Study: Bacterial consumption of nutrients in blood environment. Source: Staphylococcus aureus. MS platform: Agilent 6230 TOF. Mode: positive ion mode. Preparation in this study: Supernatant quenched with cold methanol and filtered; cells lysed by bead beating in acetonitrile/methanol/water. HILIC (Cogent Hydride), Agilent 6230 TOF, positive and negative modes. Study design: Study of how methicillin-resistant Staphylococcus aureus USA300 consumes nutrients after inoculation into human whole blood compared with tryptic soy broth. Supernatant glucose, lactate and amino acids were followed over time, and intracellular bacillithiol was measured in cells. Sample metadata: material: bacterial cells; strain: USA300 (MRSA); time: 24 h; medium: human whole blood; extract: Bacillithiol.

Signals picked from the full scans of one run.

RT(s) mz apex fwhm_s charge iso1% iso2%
69 560.522 2.0e4 22 - - -
69 416.303 1.9e4 6 - - -
69 380.337 1.8e4 13 - - -
69 540.354 1.6e4 10 - - -
69 559.377 1.5e4 4 - - -
70 202.149 4.7e4 6 - - -
70 222.119 4.6e4 6 - - -
70 180.138 4.6e4 6 - - -
70 481.230 4.5e4 7 - - -
70 184.161 4.0e4 7 - - -
70 333.155 3.7e4 8 - - -
70 169.087 3.2e4 10 - - -
70 155.141 3.1e4 8 - - -
70 487.358 2.9e4 12 - - -
70 230.189 2.8e4 5 - - -
70 424.328 2.2e4 6 - - -
70 485.269 1.7e4 12 - - -
70 701.368 1.7e4 9 - - -
70 425.317 1.6e4 6 - - -
70 668.374 1.4e4 22 - - -
71 141.127 4.5e4 10 - - -
71 98.096 4.3e4 14 - - -
71 185.155 4.3e4 8 - - -
71 529.122 4.3e4 6 - - -
71 429.316 3.6e4 6 - - -
71 141.091 3.5e4 10 - - -
71 680.479 3.0e4 21 1 56 -
71 193.150 2.6e4 8 - - -
71 173.115 2.5e4 4 - - -
71 226.186 2.5e4 8 - - -
71 482.401 2.3e4 11 - - -
71 127.075 1.6e4 5 - - -
71 346.207 1.5e4 10 - - -
72 247.116 5.2e4 6 - - -
72 687.316 5.1e4 7 1 42 -
72 125.097 4.8e4 7 - - -
72 362.258 4.1e4 7 - - -
72 198.072 3.7e4 8 - - -
72 472.308 3.5e4 7 - - -
72 488.283 3.2e4 6 - - -
72 360.038 3.2e4 7 - - -
72 633.262 2.9e4 9 - - -
72 188.127 2.5e4 8 - - -
72 575.160 2.5e4 4 - - -
72 531.387 2.2e4 14 - - -
72 136.075 2.0e4 9 - - -
72 655.279 2.0e4 4 - - -
72 388.236 1.9e4 9 - - -
72 526.428 1.8e4 9 - - -
72 448.281 1.8e4 6 - - -
72 295.085 1.6e4 4 - - -
72 629.275 1.6e4 5 - - -
72 488.362 1.6e4 4 - - -
72 766.460 1.5e4 4 - - -
72 881.326 1.3e4 9 - - -
72 793.330 1.3e4 10 - - -
72 541.240 1.3e4 19 - - -
73 234.084 4.9e4 10 - - -
73 218.152 4.0e4 6 - - -
73 191.166 4.0e4 4 - - -
73 201.184 3.3e4 5 - - -
73 473.338 3.0e4 8 - - -
73 179.159 2.5e4 5 - - -
73 519.328 2.4e4 9 - - -
73 217.178 2.1e4 7 - - -
73 517.360 2.0e4 17 - - -
73 475.313 1.8e4 5 - - -
73 547.372 1.6e4 21 - - -
73 598.274 1.6e4 21 - - -
73 540.214 1.5e4 24 - - -
73 533.348 1.4e4 11 - - -
74 291.222 5.4e4 6 - - -
74 183.137 4.8e4 6 - - -
74 482.279 3.9e4 25 - - -
74 339.219 3.0e4 8 - - -
74 571.486 2.9e4 9 - - -
74 359.211 2.7e4 13 - - -
74 175.167 2.5e4 12 - - -
74 263.183 2.4e4 7 - - -
74 409.315 2.4e4 6 - - -
74 596.276 2.3e4 25 - - -
74 585.504 2.3e4 10 - - -
74 186.147 2.3e4 11 - - -
74 186.110 1.9e4 5 - - -
74 233.177 1.9e4 5 - - -
74 619.439 1.8e4 6 - - -
74 561.394 1.7e4 6 - - -
74 71.084 1.7e4 6 - - -
74 288.224 1.4e4 6 - - -
74 542.205 1.4e4 10 - - -
75 210.117 5.3e4 7 - - -
75 128.108 4.3e4 34 - - -
75 144.132 3.7e4 6 - - -
75 91.075 2.4e4 12 - - -
75 217.111 2.3e4 9 - - -
75 142.118 1.7e4 8 - - -
75 182.115 1.6e4 5 - - -
76 218.148 4.6e4 6 - - -
76 440.137 4.3e4 5 - - -
76 456.110 4.2e4 9 - - -
76 249.061 3.5e4 11 - - -
76 279.214 2.7e4 9 - - -
76 224.189 2.2e4 6 - - -
76 322.182 2.1e4 12 - - -
76 155.112 1.8e4 11 - - -
76 154.087 1.4e4 5 - - -
76 137.128 1.3e4 5 - - -
76 247.147 1.2e4 4 - - -
77 201.129 4.1e4 6 - - -
77 200.098 3.9e4 7 - - -
77 266.133 3.4e4 5 - - -
77 341.243 2.3e4 7 - - -
77 503.342 2.2e4 7 - - -
77 140.075 1.8e4 31 - - -
77 222.135 1.7e4 11 - - -
77 250.054 1.6e4 9 - - -
78 85.083 5.0e4 54 - - -
78 55.029 4.4e4 54 - - -
78 329.194 4.2e4 11 - - -
78 99.081 3.9e4 11 - - -
78 387.240 3.1e4 10 - - -
78 330.279 3.1e4 5 - - -
78 70.066 3.1e4 54 - - -
78 71.050 2.7e4 53 - - -
78 267.259 2.4e4 7 - - -
78 249.180 2.4e4 10 - - -
78 165.142 2.2e4 25 - - -
78 539.368 2.2e4 7 - - -
78 53.003 2.0e4 53 - - -
78 458.381 1.8e4 33 - - -
78 239.226 1.8e4 14 - - -
78 325.247 1.7e4 5 - - -
78 388.250 1.2e4 8 - - -
78 423.299 1.1e4 7 - - -
79 148.099 5.4e4 6 - - -
79 401.200 4.7e4 9 1 26 -
79 152.143 4.1e4 13 - - -
79 90.059 3.5e4 20 - - -
79 161.132 3.4e4 33 - - -
79 515.417 2.8e4 9 - - -
79 86.061 1.6e4 29 - - -
79 365.256 1.6e4 6 - - -
79 701.384 1.5e4 9 - - -
80 467.176 2.8e4 5 - - -
80 599.443 2.7e4 7 - - -
80 483.156 2.3e4 4 - - -
80 156.135 2.3e4 5 - - -
80 657.488 1.7e4 7 - - -
80 679.458 1.6e4 5 - - -
80 283.137 1.5e4 6 - - -
80 445.196 1.5e4 12 - - -
80 645.567 1.3e4 10 - - -
81 621.421 3.6e4 8 1 36 -
81 303.171 3.4e4 14 - - -
81 558.427 3.2e4 14 1 35 -
81 306.102 2.6e4 12 - - -
81 560.512 1.9e4 11 - - -
81 170.090 1.9e4 4 - - -
81 631.476 1.2e4 4 - - -
81 637.397 9.6e3 4 - - -
82 81.988 4.1e4 27 - - -
82 155.051 3.4e4 30 - - -
82 464.276 2.9e4 4 - - -
82 258.081 2.7e4 8 - - -
82 299.092 2.0e4 10 - - -
82 164.091 1.3e4 4 - - -
82 424.288 1.2e4 10 - - -
82 580.353 1.1e4 4 - - -
82 228.268 1.1e4 5 - - -
82 230.250 1.1e4 7 - - -
83 275.173 1.0e4 4 - - -
84 185.128 2.5e4 6 - - -
84 879.641 2.4e4 16 1 60 -
84 286.159 2.0e4 15 - - -
84 688.117 2.0e4 7 - - -
84 1084.465 1.1e4 12 - - -
85 142.122 1.7e4 13 - - -
85 213.142 1.6e4 10 - - -
86 666.688 4.3e4 12 1 51 -
86 195.157 3.5e4 11 - - -
86 539.357 1.9e4 7 - - -
86 540.334 1.4e4 7 - - -
86 694.721 1.3e4 9 - - -
86 78.090 1.1e4 9 - - -
87 148.099 4.4e4 5 - - -
87 835.287 3.0e4 7 1 53 -
87 177.054 2.7e4 13 - - -
87 216.196 2.2e4 29 - - -
87 218.155 1.9e4 12 - - -
87 513.501 1.9e4 16 - - -
87 1024.352 1.6e4 6 - - -
87 538.536 1.4e4 12 - - -
87 90.086 1.3e4 12 - - -
87 713.095 1.3e4 13 - - -
87 968.289 1.2e4 5 - - -
87 660.307 1.2e4 22 - - -
88 183.084 3.3e4 29 - - -
88 399.311 3.2e4 21 - - -
88 828.319 2.9e4 11 - - -
88 575.492 2.5e4 13 1 54 -
88 159.081 2.4e4 4 - - -
88 824.307 1.5e4 10 - - -
88 497.295 1.5e4 6 - - -
88 217.115 1.4e4 8 - - -
88 570.455 1.1e4 4 - - -
88 749.294 1.0e4 7 - - -
88 590.458 9.9e3 15 - - -
89 767.182 5.4e4 5 1 45 -
89 384.159 4.6e4 15 - - -
89 179.094 3.8e4 13 - - -
89 812.298 3.4e4 8 1 55 -
89 198.135 3.0e4 6 - - -
89 422.306 2.1e4 16 - - -
89 881.281 1.8e4 33 - - -
89 429.320 1.8e4 9 - - -
89 485.265 1.6e4 13 - - -
89 575.416 1.6e4 18 - - -
89 483.157 1.5e4 4 - - -
89 386.226 1.3e4 7 - - -
89 457.345 1.3e4 8 - - -
89 503.342 1.3e4 9 - - -
89 585.276 1.2e4 9 - - -
89 591.398 1.2e4 4 - - -
89 485.356 1.1e4 7 - - -
89 159.154 1.1e4 19 - - -
89 603.517 1.1e4 5 - - -
89 561.396 1.0e4 4 - - -
90 579.357 3.4e4 5 - - -
90 87.087 2.9e4 25 - - -
90 113.035 2.4e4 4 - - -
90 298.290 2.1e4 8 - - -
90 640.586 1.9e4 6 - - -
90 80.992 1.4e4 11 - - -
90 164.093 1.2e4 6 - - -
90 401.126 1.1e4 6 - - -
91 289.147 3.4e4 5 - - -
91 366.063 3.3e4 6 - - -
91 339.211 2.6e4 17 - - -
91 858.301 2.4e4 10 - - -
91 402.358 2.4e4 11 - - -
91 832.509 1.9e4 5 - - -
91 288.290 1.9e4 25 - - -
91 554.457 1.7e4 12 - - -
91 774.247 1.7e4 5 - - -
91 200.238 1.6e4 29 - - -
91 834.527 1.4e4 8 - - -
91 830.314 1.3e4 4 - - -
91 619.438 1.0e4 17 - - -
91 397.224 1.0e4 8 - - -
92 326.258 4.7e4 13 - - -
92 467.116 4.7e4 5 - - -
92 438.383 4.4e4 14 - - -
92 815.699 4.2e4 5 1 51 -
92 874.295 3.9e4 5 1 59 -
92 286.278 3.6e4 32 - - -
92 879.291 3.5e4 10 1 41 -
92 259.098 3.4e4 9 - - -
92 842.275 3.4e4 5 - - -
92 262.182 3.4e4 40 - - -
92 319.170 3.2e4 14 - - -
92 743.226 3.0e4 5 - - -
92 614.178 2.6e4 11 - - -
92 302.160 2.5e4 13 - - -
92 270.319 2.4e4 7 - - -
92 953.510 2.4e4 10 1 66 -
92 496.422 2.2e4 13 - - -
92 218.107 2.2e4 12 - - -
92 796.243 2.1e4 4 - - -
92 380.342 1.9e4 15 - - -
92 660.223 1.8e4 9 - - -
92 296.140 1.8e4 4 - - -
92 202.114 1.7e4 14 - - -
92 1074.469 1.5e4 10 1 74 -
92 256.294 1.5e4 4 - - -
92 527.853 1.4e4 4 - - -
92 800.298 1.4e4 9 - - -
92 810.529 1.4e4 12 - - -
92 126.095 1.4e4 4 - - -
92 228.269 1.3e4 10 - - -
92 808.515 1.2e4 6 - - -
92 493.020 1.1e4 11 - - -
92 837.550 1.0e4 12 - - -
92 514.306 9.8e3 4 - - -
93 490.324 4.2e4 8 1 37 -
93 214.255 3.3e4 17 - - -
93 231.104 2.6e4 15 - - -
93 182.192 2.6e4 31 - - -
93 179.160 2.3e4 25 - - -
93 486.113 2.1e4 9 - - -
93 308.132 2.0e4 15 - - -
93 506.479 2.0e4 19 - - -
93 216.133 1.9e4 14 - - -
93 201.126 1.9e4 6 - - -
93 310.981 1.8e4 12 - - -
93 144.172 1.7e4 26 - - -
93 164.138 1.7e4 22 - - -
93 166.104 1.5e4 15 - - -
93 284.319 1.4e4 6 - - -
93 550.505 1.4e4 7 - - -
93 445.085 1.4e4 5 - - -
93 596.378 1.4e4 36 - - -
93 235.206 1.1e4 12 - - -
93 222.126 1.1e4 9 - - -
94 781.307 5.2e4 8 1 49 49
94 176.040 5.1e4 13 - - -
94 644.566 4.8e4 13 1 43 -
94 190.056 4.0e4 11 - - -
94 412.048 3.4e4 29 - - -
94 242.287 2.9e4 9 - - -
94 454.392 2.5e4 4 - - -
94 326.956 2.1e4 11 - - -
94 298.348 1.9e4 8 - - -
94 413.049 1.9e4 9 - - -
94 308.136 1.8e4 19 - - -
94 304.301 1.7e4 5 - - -
94 230.250 1.7e4 14 - - -
94 646.608 1.6e4 20 - - -
94 784.297 1.4e4 5 - - -
94 207.172 1.3e4 6 - - -
95 496.307 4.9e4 43 - - -
95 450.360 4.7e4 5 1 37 -
95 202.219 4.2e4 15 - - -
95 549.083 4.0e4 12 - - -
95 93.091 3.4e4 55 - - -
95 108.082 3.3e4 31 - - -
95 452.378 3.1e4 5 - - -
95 136.112 2.9e4 39 - - -
95 354.988 2.6e4 14 - - -
95 158.098 2.5e4 7 - - -
95 476.374 2.5e4 4 - - -
95 280.147 2.3e4 12 - - -
95 649.154 2.3e4 7 - - -
95 314.308 2.1e4 23 - - -
95 180.144 1.8e4 9 - - -
95 312.364 1.5e4 13 - - -
95 475.106 1.4e4 16 - - -
95 263.236 9.9e3 9 - - -
95 98.093 9.2e3 7 - - -
96 300.294 1.6e4 9 - - -
96 419.042 1.6e4 13 - - -
96 133.960 1.5e4 9 - - -
96 115.050 1.1e4 4 - - -
96 458.071 1.0e4 7 - - -
97 238.158 4.8e4 7 - - -
97 198.130 4.5e4 6 - - -
97 131.962 3.6e4 10 - - -
97 360.982 2.8e4 13 - - -
97 736.141 1.6e4 8 - - -
97 92.071 1.6e4 7 - - -
97 713.124 1.4e4 6 - - -
97 784.207 1.4e4 6 - - -
97 259.165 1.3e4 7 - - -
97 100.988 1.2e4 7 - - -
98 173.058 5.0e4 8 - - -
98 80.974 4.7e4 11 - - -
98 358.984 4.5e4 13 - - -
98 187.042 4.4e4 7 - - -
98 712.156 2.4e4 5 - - -
98 90.064 1.9e4 8 - - -
98 205.090 1.6e4 12 - - -
98 456.074 1.6e4 10 - - -
98 647.460 1.3e4 12 - - -
98 257.188 1.1e4 10 - - -
98 186.010 8.8e3 5 - - -
98 186.143 8.3e3 6 - - -
99 236.118 4.4e4 6 - - -
99 836.544 1.9e4 14 - - -
99 245.083 1.5e4 6 - - -
99 572.392 1.3e4 9 - - -
99 237.156 1.2e4 8 - - -
99 78.090 1.1e4 11 - - -
99 256.904 8.4e3 4 - - -
100 215.173 2.4e4 7 - - -
100 365.169 2.1e4 32 - - -
100 517.370 1.1e4 12 - - -
100 587.282 1.1e4 9 - - -
100 501.377 9.2e3 9 - - -
100 260.167 8.9e3 10 - - -
101 812.543 5.4e4 16 1 52 20
101 769.157 3.5e4 25 - - -
101 285.092 2.9e4 8 - - -
101 144.118 2.2e4 7 - - -
101 497.309 1.5e4 18 - - -
101 457.353 1.3e4 13 - - -
101 838.558 1.1e4 12 - - -
101 142.105 1.1e4 4 - - -
102 153.042 5.2e4 8 - - -
102 148.099 4.8e4 7 - - -
102 468.111 3.3e4 32 - - -
102 112.999 2.8e4 9 - - -
102 399.304 2.5e4 9 - - -
102 517.252 1.5e4 7 - - -
102 137.108 1.5e4 9 - - -
102 520.438 1.4e4 14 - - -
102 125.079 1.2e4 6 - - -
102 141.101 1.1e4 5 - - -
102 353.990 1.1e4 17 - - -
102 170.118 1.0e4 7 - - -
102 342.328 9.7e3 10 - - -
102 459.027 8.2e3 5 - - -
